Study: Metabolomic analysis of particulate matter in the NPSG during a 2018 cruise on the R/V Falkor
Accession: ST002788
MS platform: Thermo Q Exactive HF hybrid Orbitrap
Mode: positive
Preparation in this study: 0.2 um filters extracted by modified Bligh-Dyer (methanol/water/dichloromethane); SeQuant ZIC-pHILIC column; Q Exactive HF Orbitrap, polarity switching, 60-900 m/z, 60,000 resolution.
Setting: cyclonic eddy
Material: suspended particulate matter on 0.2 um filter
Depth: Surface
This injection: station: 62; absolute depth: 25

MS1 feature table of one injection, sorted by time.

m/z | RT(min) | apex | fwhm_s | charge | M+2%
322.186 | 10.13 | 1.5e5 | 200 | - | -
131.118 | 10.13 | 1.4e5 | 196 | - | -
376.233 | 10.13 | 1.1e5 | 199 | - | -
264.144 | 10.13 | 1.0e5 | 87 | - | -
174.113 | 10.13 | 9.2e4 | 157 | - | -
371.187 | 10.13 | 8.6e4 | 14 | - | -
285.030 | 10.13 | 8.1e4 | 61 | - | -
60.058 | 10.13 | 7.8e4 | 5 | - | -
273.133 | 10.13 | 7.0e4 | 112 | - | -
170.089 | 10.13 | 7.0e4 | 211 | - | -
366.212 | 10.13 | 6.5e4 | 74 | - | -
266.160 | 10.13 | 5.8e4 | 17 | - | -
315.180 | 10.13 | 5.4e4 | 47 | - | -
327.180 | 10.13 | 5.0e4 | 5 | - | -
390.212 | 10.13 | 4.9e4 | 11 | - | -
188.092 | 10.13 | 4.7e4 | 17 | - | -
376.197 | 10.13 | 4.7e4 | 12 | - | -
244.118 | 10.13 | 4.2e4 | 26 | - | -
81.071 | 10.14 | 8.4e4 | 527 | - | -
297.170 | 10.14 | 6.1e4 | 191 | - | -
272.186 | 10.14 | 4.9e4 | 20 | - | -
304.212 | 10.14 | 4.9e4 | 12 | - | -
137.060 | 10.16 | 4.8e4 | 76 | - | -
216.123 | 10.17 | 1.3e5 | 23 | - | -
95.050 | 10.17 | 8.2e4 | 17 | - | -
115.557 | 10.17 | 5.5e4 | 51 | - | -
350.181 | 10.19 | 7.2e4 | 92 | - | -
225.123 | 10.19 | 5.4e4 | 21 | - | -
308.207 | 10.19 | 4.5e4 | 9 | - | -
234.134 | 10.20 | 1.8e5 | 202 | - | -
183.138 | 10.20 | 6.7e4 | 192 | - | -
166.082 | 10.20 | 5.6e4 | 10 | - | -
146.081 | 10.22 | 1.3e5 | 156 | - | -
149.133 | 10.22 | 6.0e4 | 21 | - | -
283.282 | 10.22 | 3.8e4 | 6 | - | -
210.160 | 10.23 | 9.9e4 | 399 | - | -
135.081 | 10.23 | 9.3e4 | 443 | - | -
85.065 | 10.23 | 6.1e4 | 34 | - | -
263.106 | 10.23 | 4.8e4 | 5 | - | -
329.196 | 10.23 | 4.4e4 | 13 | - | -
438.998 | 10.23 | 4.3e4 | 10 | - | -
131.082 | 10.23 | 4.1e4 | 19 | - | -
173.081 | 10.25 | 5.6e4 | 53 | - | -
275.149 | 10.25 | 4.2e4 | 7 | - | -
408.223 | 10.26 | 7.7e4 | 196 | - | -
86.072 | 10.26 | 4.9e4 | 24 | - | -
300.181 | 10.26 | 4.7e4 | 12 | - | -
248.095 | 10.26 | 4.5e4 | 5 | - | -
191.107 | 10.26 | 4.3e4 | 4 | - | -
126.091 | 10.26 | 4.2e4 | 14 | - | -
313.044 | 10.26 | 3.7e4 | 7 | - | -
86.061 | 10.28 | 1.8e5 | 30 | - | -
87.045 | 10.28 | 1.2e5 | 16 | - | -
138.055 | 10.28 | 5.4e4 | 34 | - | -
247.167 | 10.28 | 4.3e4 | 21 | - | -
172.097 | 10.29 | 6.9e4 | 202 | - | -
240.123 | 10.29 | 4.2e4 | 6 | - | -
60.058 | 10.31 | 8.9e4 | 11 | - | -
294.155 | 10.31 | 5.1e4 | 18 | - | -
185.034 | 10.31 | 4.9e4 | 7 | - | -
96.958 | 10.31 | 3.8e4 | 7 | - | -
87.056 | 10.32 | 5.7e4 | 9 | - | -
84.081 | 10.32 | 4.0e4 | 13 | - | -
167.071 | 10.34 | 4.7e4 | 14 | - | -
94.546 | 10.35 | 2.8e5 | 44 | - | -
292.139 | 10.35 | 6.5e4 | 166 | - | -
212.136 | 10.35 | 4.3e4 | 5 | - | -
60.058 | 10.37 | 7.9e4 | 10 | - | -
153.102 | 10.37 | 4.5e4 | 27 | - | -
278.211 | 10.37 | 4.1e4 | 8 | - | -
273.170 | 10.37 | 3.7e4 | 10 | - | -
106.050 | 10.38 | 8.9e4 | 21 | - | -
227.212 | 10.38 | 5.8e4 | 54 | - | -
245.139 | 10.38 | 5.8e4 | 56 | - | -
330.191 | 10.38 | 4.4e4 | 8 | - | -
408.259 | 10.38 | 4.2e4 | 6 | - | -
118.062 | 10.40 | 1.9e5 | 12 | - | -
179.054 | 10.40 | 1.3e5 | 200 | - | -
332.207 | 10.40 | 8.7e4 | 210 | - | -
190.957 | 10.40 | 5.1e4 | 11 | - | -
271.190 | 10.40 | 4.4e4 | 17 | - | -
183.113 | 10.40 | 4.4e4 | 9 | - | -
439.995 | 10.40 | 4.3e4 | 9 | - | -
248.149 | 10.41 | 1.8e5 | 214 | - | -
88.040 | 10.41 | 5.2e4 | 29 | - | -
191.107 | 10.41 | 4.9e4 | 25 | - | -
189.076 | 10.41 | 4.5e4 | 7 | - | -
240.123 | 10.41 | 4.3e4 | 5 | - | -
299.185 | 10.43 | 3.9e4 | 9 | - | -
272.186 | 10.43 | 3.7e4 | 5 | - | -
76.040 | 10.44 | 1.3e5 | 14 | - | -
180.062 | 10.44 | 1.3e5 | 15 | - | -
199.133 | 10.44 | 6.4e4 | 190 | - | -
287.149 | 10.44 | 5.4e4 | 11 | - | -
214.107 | 10.44 | 4.1e4 | 9 | - | -
143.067 | 10.46 | 9.2e4 | 65 | - | -
225.207 | 10.46 | 8.0e4 | 207 | - | -
103.087 | 10.46 | 6.1e4 | 34 | - | -
227.390 | 10.46 | 3.8e4 | 19 | - | -
165.091 | 10.47 | 1.6e5 | 507 | - | -
165.064 | 10.47 | 1.5e5 | 58 | - | -
192.102 | 10.47 | 6.4e4 | 193 | - | -
143.070 | 10.47 | 5.7e4 | 39 | - | -
184.075 | 10.47 | 5.3e4 | 14 | - | -
300.181 | 10.47 | 4.0e4 | 5 | - | -
244.191 | 10.47 | 4.0e4 | 21 | - | -
238.052 | 10.49 | 6.8e4 | 14 | - | -
327.180 | 10.49 | 4.5e4 | 13 | - | -
253.965 | 10.49 | 4.3e4 | 7 | - | -
123.092 | 10.50 | 7.4e4 | 289 | - | -
251.164 | 10.50 | 4.7e4 | 24 | - | -
439.995 | 10.50 | 4.5e4 | 4 | - | -
180.102 | 10.52 | 1.1e5 | 285 | - | -
283.283 | 10.52 | 5.1e4 | 10 | - | -
207.102 | 10.52 | 5.1e4 | 18 | - | -
397.972 | 10.52 | 4.3e4 | 16 | - | -
266.124 | 10.53 | 7.5e4 | 20 | - | -
286.165 | 10.53 | 5.7e4 | 45 | - | -
149.133 | 10.53 | 4.4e4 | 26 | - | -
275.149 | 10.53 | 4.3e4 | 8 | - | -
167.071 | 10.53 | 4.0e4 | 8 | - | -
95.049 | 10.55 | 7.7e4 | 14 | - | -
376.197 | 10.55 | 4.5e4 | 25 | - | -
261.133 | 10.55 | 4.3e4 | 6 | - | -
151.087 | 10.56 | 1.1e5 | 345 | - | -
149.096 | 10.56 | 9.8e4 | 276 | - | -
390.212 | 10.56 | 7.1e4 | 35 | - | -
131.082 | 10.56 | 5.7e4 | 9 | - | -
184.057 | 10.56 | 5.4e4 | 18 | - | -
253.180 | 10.56 | 4.9e4 | 16 | - | -
352.233 | 10.58 | 5.2e4 | 72 | - | -
223.987 | 10.58 | 4.7e4 | 8 | - | -
406.244 | 10.59 | 6.9e4 | 193 | - | -
259.008 | 10.59 | 5.4e4 | 67 | - | -
179.143 | 10.59 | 5.1e4 | 176 | - | -
140.107 | 10.59 | 4.3e4 | 9 | - | -
84.056 | 10.59 | 4.3e4 | 13 | - | -
105.045 | 10.59 | 3.9e4 | 18 | - | -
262.165 | 10.61 | 2.0e5 | 202 | - | -
153.074 | 10.61 | 8.8e4 | 208 | - | -
313.164 | 10.61 | 5.4e4 | 52 | - | -
128.954 | 10.61 | 5.4e4 | 23 | - | -
167.143 | 10.61 | 4.8e4 | 21 | - | -
222.149 | 10.61 | 4.6e4 | 41 | - | -
141.014 | 10.61 | 4.3e4 | 10 | - | -
193.122 | 10.62 | 1.5e5 | 319 | - | -
121.065 | 10.62 | 7.9e4 | 219 | - | -
166.071 | 10.64 | 2.4e5 | 199 | - | -
151.075 | 10.64 | 9.7e4 | 348 | - | -
416.052 | 10.64 | 7.9e4 | 26 | - | -
302.196 | 10.66 | 9.0e4 | 214 | - | -
396.037 | 10.66 | 5.1e4 | 42 | - | -
130.967 | 10.66 | 4.5e4 | 10 | - | -
95.050 | 10.67 | 8.4e4 | 12 | - | -
251.128 | 10.67 | 6.8e4 | 240 | - | -
272.970 | 10.67 | 6.5e4 | 68 | - | -
175.072 | 10.67 | 5.4e4 | 11 | - | -
207.138 | 10.67 | 4.7e4 | 24 | - | -
290.269 | 10.67 | 4.6e4 | 31 | - | -
335.189 | 10.67 | 4.2e4 | 9 | - | -
184.105 | 10.67 | 4.1e4 | 15 | - | -
166.086 | 10.69 | 1.0e5 | 312 | - | -
88.113 | 10.69 | 9.8e4 | 238 | - | -
161.096 | 10.69 | 6.7e4 | 210 | - | -
225.123 | 10.69 | 5.4e4 | 153 | - | -
254.999 | 10.69 | 5.2e4 | 26 | - | -
318.155 | 10.69 | 5.0e4 | 8 | - | -
184.075 | 10.69 | 4.5e4 | 13 | - | -
330.191 | 10.69 | 4.0e4 | 13 | - | -
159.077 | 10.70 | 1.6e5 | 14 | - | -
348.071 | 10.70 | 1.0e5 | 31 | - | -
60.058 | 10.70 | 9.8e4 | 21 | - | -
285.133 | 10.70 | 4.8e4 | 6 | - | -
390.249 | 10.70 | 4.5e4 | 34 | - | -
154.005 | 10.70 | 3.9e4 | 15 | - | -
176.103 | 10.72 | 1.8e5 | 13 | - | -
438.998 | 10.72 | 5.0e4 | 29 | - | -
413.987 | 10.73 | 5.2e4 | 18 | - | -
354.059 | 10.75 | 6.7e4 | 24 | - | -
273.170 | 10.75 | 5.2e4 | 34 | - | -
410.239 | 10.75 | 4.2e4 | 8 | - | -
157.170 | 10.76 | 4.9e4 | 34 | - | -
175.112 | 10.76 | 4.8e4 | 30 | - | -
94.547 | 10.78 | 2.9e5 | 20 | - | -
232.984 | 10.78 | 7.7e4 | 177 | - | -
206.078 | 10.78 | 5.7e4 | 23 | - | -
354.939 | 10.78 | 5.1e4 | 11 | - | -
259.118 | 10.78 | 4.6e4 | 19 | - | -
184.170 | 10.79 | 1.3e5 | 218 | - | -
86.072 | 10.79 | 5.3e4 | 27 | - | -
221.117 | 10.79 | 4.5e4 | 15 | - | -
230.175 | 10.79 | 4.4e4 | 7 | - | -
408.259 | 10.81 | 4.3e4 | 15 | - | -
60.058 | 10.82 | 9.5e4 | 9 | - | -
102.055 | 10.84 | 1.6e5 | 19 | - | -
259.031 | 10.84 | 1.6e5 | 14 | - | -
211.056 | 10.84 | 1.4e5 | 13 | - | -
196.133 | 10.84 | 6.9e4 | 227 | - | -
292.063 | 10.84 | 5.8e4 | 11 | - | -
112.051 | 10.84 | 4.7e4 | 18 | - | -
271.190 | 10.84 | 4.6e4 | 15 | - | -
85.029 | 10.84 | 4.5e4 | 7 | - | -
240.123 | 10.84 | 4.2e4 | 6 | - | -
224.037 | 10.84 | 3.8e4 | 6 | - | -
252.083 | 10.85 | 2.0e5 | 12 | - | -
95.050 | 10.85 | 8.0e4 | 9 | - | -
261.133 | 10.85 | 5.1e4 | 34 | - | -
167.071 | 10.85 | 5.0e4 | 25 | - | -
233.038 | 10.85 | 5.0e4 | 10 | - | -
127.112 | 10.85 | 4.8e4 | 17 | - | -
275.149 | 10.85 | 4.8e4 | 12 | - | -
244.191 | 10.85 | 4.7e4 | 10 | - | -
294.155 | 10.85 | 4.7e4 | 24 | - | -
335.189 | 10.85 | 4.6e4 | 4 | - | -
227.034 | 10.85 | 4.6e4 | 13 | - | -
203.092 | 10.85 | 4.1e4 | 9 | - | -
327.180 | 10.85 | 3.9e4 | 6 | - | -
171.076 | 10.87 | 4.8e4 | 10 | - | -
84.081 | 10.87 | 4.3e4 | 15 | - | -
285.145 | 10.88 | 1.6e5 | 13 | - | -
96.958 | 10.88 | 4.3e4 | 13 | - | -
111.067 | 10.88 | 3.8e4 | 5 | - | -
149.133 | 10.90 | 4.9e4 | 14 | - | -
94.546 | 10.91 | 2.8e5 | 17 | - | -
278.212 | 10.91 | 4.1e4 | 14 | - | -
378.249 | 10.91 | 3.8e4 | 8 | - | -
217.107 | 10.93 | 9.9e4 | 216 | - | -
231.123 | 10.93 | 5.4e4 | 63 | - | -
338.218 | 10.93 | 5.1e4 | 12 | - | -
285.133 | 10.93 | 3.8e4 | 8 | - | -
227.212 | 10.94 | 5.2e4 | 92 | - | -
154.005 | 10.94 | 4.6e4 | 5 | - | -
264.181 | 10.94 | 4.6e4 | 12 | - | -
372.190 | 10.99 | 2.2e5 | 13 | - | -
316.212 | 10.99 | 7.4e4 | 269 | - | -
183.113 | 10.99 | 4.8e4 | 30 | - | -
95.546 | 10.99 | 4.2e4 | 12 | - | -
130.086 | 11.00 | 2.4e5 | 219 | - | -
198.997 | 11.00 | 2.4e5 | 4 | - | -
194.118 | 11.00 | 2.2e5 | 623 | - | -
290.160 | 11.00 | 2.2e5 | 514 | - | -
418.160 | 11.00 | 1.8e5 | 12 | - | -
181.086 | 11.00 | 1.5e5 | 440 | - | -
125.082 | 11.00 | 1.4e5 | 361 | - | -
212.128 | 11.00 | 1.4e5 | 267 | - | -
229.144 | 11.00 | 1.2e5 | 448 | - | -
209.117 | 11.00 | 1.1e5 | 325 | - | -
182.045 | 11.00 | 1.1e5 | 80 | - | -
148.097 | 11.00 | 5.5e4 | 11 | - | -
83.050 | 11.00 | 5.3e4 | 147 | - | -
268.155 | 11.00 | 5.1e4 | 12 | - | -
140.107 | 11.00 | 4.7e4 | 27 | - | -
376.197 | 11.00 | 4.6e4 | 19 | - | -
127.098 | 11.00 | 4.4e4 | 21 | - | -
232.118 | 11.00 | 4.4e4 | 17 | - | -
207.102 | 11.00 | 4.3e4 | 8 | - | -
327.180 | 11.00 | 4.3e4 | 6 | - | -
167.143 | 11.00 | 4.0e4 | 9 | - | -
112.084 | 11.02 | 5.6e4 | 67 | - | -
396.037 | 11.02 | 4.9e4 | 8 | - | -
153.102 | 11.02 | 4.1e4 | 38 | - | -
247.167 | 11.02 | 4.1e4 | 5 | - | -
115.557 | 11.03 | 5.2e4 | 16 | - | -
335.189 | 11.03 | 5.1e4 | 8 | - | -
231.123 | 11.05 | 5.5e4 | 121 | - | -
299.149 | 11.05 | 5.2e4 | 63 | - | -
95.049 | 11.06 | 7.3e4 | 7 | - | -
162.076 | 11.06 | 4.1e4 | 5 | - | -
295.191 | 11.06 | 4.0e4 | 39 | - | -
329.158 | 11.06 | 4.0e4 | 6 | - | -
221.117 | 11.06 | 4.0e4 | 11 | - | -
175.083 | 11.08 | 5.2e4 | 5 | - | -
226.107 | 11.08 | 5.0e4 | 67 | - | -
678.996 | 11.08 | 4.5e4 | 22 | - | -
238.067 | 11.09 | 7.6e4 | 16 | - | -
286.165 | 11.09 | 4.8e4 | 11 | - | -
141.014 | 11.09 | 4.4e4 | 12 | - | -
390.212 | 11.09 | 4.4e4 | 14 | - | -
360.238 | 11.09 | 4.2e4 | 32 | - | -
278.212 | 11.09 | 4.0e4 | 7 | - | -
151.123 | 11.11 | 1.0e5 | 221 | - | -
60.058 | 11.11 | 8.9e4 | 8 | - | -
207.138 | 11.11 | 4.1e4 | 10 | - | -
177.051 | 11.11 | 4.1e4 | 5 | - | -
88.040 | 11.12 | 7.9e4 | 33 | - | -
197.041 | 11.12 | 6.7e4 | 21 | - | -
244.191 | 11.12 | 4.8e4 | 42 | - | -
95.049 | 11.14 | 6.4e4 | 6 | - | -
287.149 | 11.15 | 4.3e4 | 12 | - | -
364.197 | 11.17 | 7.8e4 | 131 | - | -
142.002 | 11.17 | 5.5e4 | 152 | - | -
167.118 | 11.17 | 4.0e4 | 10 | - | -
318.155 | 11.17 | 3.8e4 | 15 | - | -
127.112 | 11.17 | 3.8e4 | 8 | - | -
94.546 | 11.18 | 3.0e5 | 18 | - | -
173.081 | 11.18 | 4.7e4 | 9 | - | -
439.995 | 11.18 | 3.9e4 | 19 | - | -
142.007 | 11.18 | 3.9e4 | 5 | - | -
259.008 | 11.18 | 3.8e4 | 18 | - | -
96.089 | 11.18 | 3.7e4 | 7 | - | -
227.389 | 11.20 | 3.9e4 | 36 | - | -
143.154 | 11.21 | 4.5e4 | 21 | - | -
254.999 | 11.21 | 3.9e4 | 18 | - | -
184.105 | 11.21 | 3.9e4 | 18 | - | -
60.058 | 11.23 | 9.4e4 | 31 | - | -
207.138 | 11.23 | 4.4e4 | 10 | - | -
183.078 | 11.23 | 3.7e4 | 6 | - | -
239.985 | 11.24 | 7.6e4 | 156 | - | -
413.987 | 11.24 | 7.2e4 | 44 | - | -
87.056 | 11.24 | 4.8e4 | 51 | - | -
410.239 | 11.24 | 4.4e4 | 17 | - | -
188.092 | 11.24 | 4.2e4 | 12 | - | -
223.097 | 11.24 | 4.0e4 | 8 | - | -
95.546 | 11.26 | 3.9e4 | 10 | - | -
149.133 | 11.27 | 6.0e4 | 16 | - | -
266.160 | 11.27 | 5.7e4 | 152 | - | -
280.176 | 11.27 | 5.1e4 | 50 | - | -
396.037 | 11.27 | 4.8e4 | 11 | - | -
198.040 | 11.29 | 2.4e5 | 81 | - | -
184.073 | 11.29 | 2.1e5 | 25 | - | -
360.202 | 11.29 | 4.9e4 | 7 | - | -
335.189 | 11.29 | 4.8e4 | 82 | - | -
397.972 | 11.29 | 4.6e4 | 52 | - | -
120.973 | 11.29 | 4.6e4 | 21 | - | -
203.092 | 11.29 | 4.0e4 | 15 | - | -
327.180 | 11.29 | 4.0e4 | 10 | - | -
142.054 | 11.30 | 1.8e5 | 199 | - | -
202.040 | 11.30 | 4.4e4 | 12 | - | -
273.170 | 11.30 | 4.3e4 | 33 | - | -
139.087 | 11.30 | 4.2e4 | 20 | - | -
285.133 | 11.30 | 3.9e4 | 11 | - | -
259.118 | 11.30 | 3.9e4 | 16 | - | -
119.069 | 11.30 | 3.8e4 | 10 | - | -
149.060 | 11.30 | 3.7e4 | 8 | - | -
411.989 | 11.32 | 1.3e5 | 74 | - | -
230.175 | 11.32 | 4.3e4 | 15 | - | -
154.005 | 11.32 | 4.1e4 | 22 | - | -
207.102 | 11.32 | 4.0e4 | 15 | - | -
140.021 | 11.34 | 2.3e5 | 199 | - | -
116.107 | 11.34 | 1.5e5 | 206 | - | -
95.050 | 11.34 | 7.8e4 | 10 | - | -
289.165 | 11.37 | 4.4e4 | 25 | - | -
268.154 | 11.37 | 3.8e4 | 16 | - | -
159.117 | 11.37 | 3.8e4 | 7 | - | -
99.081 | 11.38 | 1.4e5 | 206 | - | -
128.954 | 11.38 | 6.6e4 | 34 | - | -
186.028 | 11.40 | 4.1e4 | 7 | - | -
140.015 | 11.40 | 3.7e4 | 5 | - | -
116.119 | 11.41 | 5.0e4 | 92 | - | -
224.037 | 11.41 | 4.5e4 | 10 | - | -
261.133 | 11.41 | 4.4e4 | 35 | - | -
236.113 | 11.43 | 8.7e4 | 20 | - | -
175.112 | 11.43 | 5.1e4 | 115 | - | -
330.191 | 11.43 | 4.0e4 | 8 | - | -
103.087 | 11.44 | 3.9e4 | 6 | - | -
167.143 | 11.44 | 3.9e4 | 7 | - | -
95.050 | 11.46 | 7.4e4 | 11 | - | -
84.081 | 11.46 | 4.3e4 | 5 | - | -
94.547 | 11.47 | 2.7e5 | 25 | - | -
102.022 | 11.47 | 9.8e4 | 201 | - | -
130.933 | 11.47 | 4.3e4 | 13 | - | -
315.180 | 11.49 | 5.7e4 | 59 | - | -
125.020 | 11.50 | 4.3e4 | 24 | - | -
95.546 | 11.50 | 3.9e4 | 9 | - | -
450.270 | 11.52 | 4.6e4 | 14 | - | -
376.196 | 11.52 | 4.1e4 | 15 | - | -
278.212 | 11.52 | 3.9e4 | 24 | - | -
227.082 | 11.53 | 1.7e5 | 10 | - | -
285.133 | 11.53 | 4.7e4 | 6 | - | -
396.037 | 11.53 | 4.6e4 | 24 | - | -
283.283 | 11.53 | 4.5e4 | 22 | - | -
241.004 | 11.53 | 4.0e4 | 15 | - | -
187.144 | 11.55 | 7.9e4 | 46 | - | -
223.057 | 11.55 | 5.6e4 | 24 | - | -
184.057 | 11.55 | 5.1e4 | 21 | - | -
439.995 | 11.55 | 3.8e4 | 15 | - | -
258.170 | 11.55 | 3.8e4 | 9 | - | -
149.060 | 11.56 | 4.0e4 | 36 | - | -
64.017 | 11.59 | 1.6e5 | 196 | - | -
232.118 | 11.59 | 4.3e4 | 26 | - | -
94.547 | 11.61 | 2.5e5 | 18 | - | -
171.959 | 11.61 | 6.9e4 | 137 | - | -
290.269 | 11.62 | 5.0e4 | 38 | - | -
172.116 | 11.62 | 4.7e4 | 22 | - | -
119.069 | 11.62 | 4.6e4 | 35 | - | -
224.037 | 11.62 | 4.5e4 | 49 | - | -
95.049 | 11.64 | 6.8e4 | 8 | - | -
84.056 | 11.64 | 4.6e4 | 44 | - | -
140.107 | 11.64 | 4.2e4 | 27 | - | -
147.077 | 11.64 | 4.1e4 | 5 | - | -
154.005 | 11.64 | 3.9e4 | 13 | - | -
173.031 | 11.65 | 6.2e4 | 26 | - | -
191.107 | 11.65 | 5.0e4 | 67 | - | -
122.105 | 11.65 | 4.1e4 | 20 | - | -
96.045 | 11.67 | 6.2e4 | 189 | - | -
143.055 | 11.67 | 5.9e4 | 192 | - | -
275.149 | 11.67 | 4.9e4 | 56 | - | -
141.014 | 11.67 | 4.3e4 | 10 | - | -
207.102 | 11.67 | 4.1e4 | 15 | - | -
218.103 | 11.67 | 4.1e4 | 33 | - | -
